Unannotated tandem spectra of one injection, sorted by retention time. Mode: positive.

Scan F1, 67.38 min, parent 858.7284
184.001; I=97
282.981; I=7
501.550; I=8
529.532; I=6
575.535; I=100
576.535; I=71
603.573; I=61
604.577; I=40
839.833; I=21
840.808; I=20

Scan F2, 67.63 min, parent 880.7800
535.541; I=59
575.566; I=10
597.543; I=100
598.528; I=63
599.541; I=18
623.551; I=28
624.563; I=13
625.564; I=43
626.567; I=33
863.805; I=32

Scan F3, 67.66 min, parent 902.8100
578.571; I=5
579.547; I=4
601.550; I=20
602.562; I=73
603.556; I=96
604.560; I=30
605.584; I=32
867.912; I=12
885.859; I=100

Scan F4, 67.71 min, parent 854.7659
184.073; I=61
550.490; I=100
551.493; I=56
572.469; I=58
576.504; I=57
577.514; I=41
578.527; I=81
598.485; I=64
599.497; I=45
600.503; I=60

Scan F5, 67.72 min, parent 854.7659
509.501; I=29
510.526; I=41
571.476; I=10
572.475; I=23
597.511; I=12
598.507; I=27
599.508; I=11
600.513; I=17
838.764; I=23
854.775; I=100

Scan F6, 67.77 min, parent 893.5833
339.962; I=10
501.537; I=76
519.547; I=100
636.672; I=5
876.433; I=10

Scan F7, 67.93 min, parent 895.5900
501.528; I=41
502.548; I=29
519.534; I=59
520.567; I=51
521.571; I=100
612.631; I=24
613.552; I=14
626.559; I=13
877.533; I=10
878.686; I=20

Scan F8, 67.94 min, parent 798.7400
523.540; I=27
524.527; I=96
525.511; I=100
551.567; I=14
552.551; I=55
553.548; I=72

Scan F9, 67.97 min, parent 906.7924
184.073; I=100
600.498; I=21
601.516; I=19
602.520; I=45
604.538; I=19
623.498; I=28
624.504; I=67
626.521; I=19
628.535; I=20
650.520; I=29

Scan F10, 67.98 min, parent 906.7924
599.563; I=22
600.540; I=36
602.583; I=9
623.547; I=42
624.533; I=100
625.451; I=18
626.583; I=27
649.573; I=22
650.545; I=44
889.804; I=15

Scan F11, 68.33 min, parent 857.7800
184.004; I=5
509.505; I=29
510.523; I=43
598.518; I=8
600.550; I=6
601.539; I=9
611.561; I=8
612.582; I=23
839.815; I=8
840.799; I=100

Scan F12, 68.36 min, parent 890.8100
577.551; I=12
589.568; I=27
590.577; I=87
591.553; I=100
603.581; I=18
604.584; I=43
605.598; I=52
617.594; I=14
619.589; I=12
873.836; I=59

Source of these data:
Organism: Homo sapiens
MS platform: LTQ Orbitrap Velos
Preparation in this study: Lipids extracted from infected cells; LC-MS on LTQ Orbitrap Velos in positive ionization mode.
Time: 60 h post-infection
Strain: 2B4
Material: cells
Dose: MOI 5
Treatment: icSARS-CoV infection
Method: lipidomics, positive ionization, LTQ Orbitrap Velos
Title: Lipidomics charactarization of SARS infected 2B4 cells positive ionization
